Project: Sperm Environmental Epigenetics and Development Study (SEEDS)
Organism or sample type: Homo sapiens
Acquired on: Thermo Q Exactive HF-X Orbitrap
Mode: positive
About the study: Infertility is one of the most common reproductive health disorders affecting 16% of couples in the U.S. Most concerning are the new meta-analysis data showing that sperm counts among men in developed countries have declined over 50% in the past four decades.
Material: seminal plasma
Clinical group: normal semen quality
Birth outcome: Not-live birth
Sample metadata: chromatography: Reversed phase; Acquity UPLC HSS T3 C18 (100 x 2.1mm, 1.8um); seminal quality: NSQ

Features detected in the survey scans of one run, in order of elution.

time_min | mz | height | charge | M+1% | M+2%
6.87 | 173.029 | 2.2e7 | - | - | -
6.87 | 163.977 | 2.0e7 | - | - | -
6.87 | 337.162 | 4.2e6 | - | - | -
6.87 | 479.311 | 3.0e6 | 1 | 26 | -
6.87 | 279.159 | 2.1e6 | - | - | -
6.87 | 136.048 | 9.7e5 | - | - | -
6.87 | 231.154 | 8.5e5 | - | - | -
6.90 | 139.073 | 2.0e7 | - | - | -
6.90 | 118.123 | 1.9e7 | - | - | -
6.90 | 166.985 | 1.1e7 | 1 | 4 | -
6.90 | 91.039 | 7.0e6 | - | - | -
6.90 | 140.068 | 4.2e6 | - | - | -
6.90 | 604.803 | 1.9e6 | - | - | -
6.90 | 740.625 | 1.9e6 | 2 | 77 | -
6.90 | 740.877 | 1.9e6 | - | - | -
6.90 | 604.552 | 1.5e6 | - | - | -
6.90 | 740.375 | 1.1e6 | - | - | -
6.90 | 592.702 | 8.8e5 | - | - | -
6.93 | 215.125 | 6.8e6 | - | - | -
6.93 | 272.185 | 2.5e6 | - | - | -
6.93 | 211.094 | 8.8e5 | - | - | -
6.93 | 593.104 | 7.9e5 | - | - | -
6.98 | 134.996 | 1.0e7 | - | - | -
6.98 | 758.869 | 2.2e6 | - | - | -
7.01 | 486.276 | 6.5e6 | - | - | -
7.01 | 486.025 | 6.4e6 | - | - | -
7.01 | 300.217 | 3.6e6 | - | - | -
7.01 | 605.306 | 2.5e6 | - | - | -
7.01 | 605.055 | 2.2e6 | 2 | 87 | -
7.01 | 758.618 | 1.5e6 | 2 | 134 | -
7.01 | 647.699 | 1.0e6 | - | - | -
7.03 | 647.657 | 1.9e6 | - | - | -
7.03 | 501.284 | 1.6e6 | - | - | -
7.03 | 555.278 | 1.5e6 | - | - | -
7.03 | 501.033 | 1.4e6 | - | - | -
7.03 | 302.196 | 9.2e5 | - | - | -
7.06 | 759.372 | 2.1e6 | 2 | 47 | -
7.06 | 777.388 | 1.3e6 | - | - | -
7.06 | 181.084 | 9.6e5 | - | - | -
7.08 | 504.270 | 2.5e6 | - | - | -
7.08 | 677.583 | 1.0e6 | 2 | 110 | -
7.11 | 173.029 | 2.1e7 | - | - | -
7.11 | 132.958 | 1.3e7 | - | - | -
7.11 | 486.529 | 8.4e6 | 2 | 44 | -
7.11 | 486.780 | 7.4e6 | - | - | -
7.11 | 486.276 | 5.3e6 | - | - | -
7.11 | 486.026 | 5.0e6 | - | - | -
7.11 | 563.308 | 5.0e6 | 1 | 29 | -
7.11 | 254.162 | 4.9e6 | - | - | -
7.11 | 193.084 | 4.1e6 | - | - | -
7.11 | 854.422 | 3.6e6 | - | - | -
7.11 | 762.863 | 1.7e6 | 2 | 88 | -
7.11 | 778.400 | 1.7e6 | - | - | -
7.11 | 648.370 | 1.5e6 | - | - | -
7.11 | 933.878 | 1.5e6 | - | - | -
7.11 | 778.733 | 1.1e6 | - | - | -
7.13 | 163.977 | 2.0e7 | - | - | -
7.13 | 438.248 | 9.8e6 | - | - | -
7.13 | 577.767 | 6.0e6 | - | - | -
7.13 | 703.693 | 5.7e6 | - | - | -
7.13 | 577.516 | 5.2e6 | 2 | 85 | -
7.13 | 704.028 | 3.2e6 | - | - | -
7.13 | 785.737 | 2.2e6 | - | - | -
7.13 | 934.079 | 1.2e6 | - | - | -
7.13 | 778.232 | 1.2e6 | 3 | 140 | -
7.13 | 785.570 | 1.1e6 | 3 | 165 | -
7.13 | 786.071 | 9.2e5 | - | - | -
7.13 | 942.684 | 9.2e5 | - | - | -
7.13 | 942.483 | 8.1e5 | - | - | -
7.16 | 590.296 | 1.4e6 | - | - | -
7.16 | 677.835 | 1.2e6 | 2 | 66 | -
7.18 | 241.167 | 1.4e6 | - | - | -
7.21 | 633.186 | 2.1e7 | - | - | -
7.21 | 211.144 | 5.9e6 | - | - | -
7.21 | 255.170 | 2.5e6 | - | - | -
7.21 | 288.175 | 1.3e6 | - | - | -
7.21 | 741.379 | 1.2e6 | - | - | -
7.24 | 632.471 | 2.5e7 | - | - | -
7.24 | 885.658 | 2.5e7 | - | - | -
7.24 | 885.257 | 2.4e7 | 1 | 15 | -
7.24 | 885.859 | 1.4e7 | - | - | -
7.24 | 885.057 | 1.0e7 | 1 | 87 | -
7.24 | 394.259 | 5.8e6 | 1 | 21 | -
7.24 | 554.289 | 1.5e6 | - | - | -
7.24 | 621.321 | 1.2e6 | - | - | -
7.24 | 364.699 | 1.1e6 | - | - | -
7.26 | 639.333 | 2.5e7 | - | - | -
7.26 | 894.865 | 1.8e7 | - | - | -
7.26 | 559.292 | 1.8e7 | - | - | -
7.26 | 893.863 | 1.8e7 | - | - | -
7.26 | 794.203 | 1.6e7 | - | - | -
7.26 | 638.760 | 1.6e7 | - | - | -
7.26 | 559.417 | 1.5e7 | - | - | -
7.26 | 794.003 | 1.4e7 | - | - | -
7.26 | 559.166 | 1.4e7 | 2 | 35 | -
7.26 | 639.476 | 1.3e7 | - | - | -
7.26 | 794.404 | 1.1e7 | - | - | -
7.26 | 479.275 | 1.1e7 | - | - | -
7.26 | 559.542 | 8.6e6 | - | - | -
7.26 | 794.605 | 7.6e6 | - | - | -
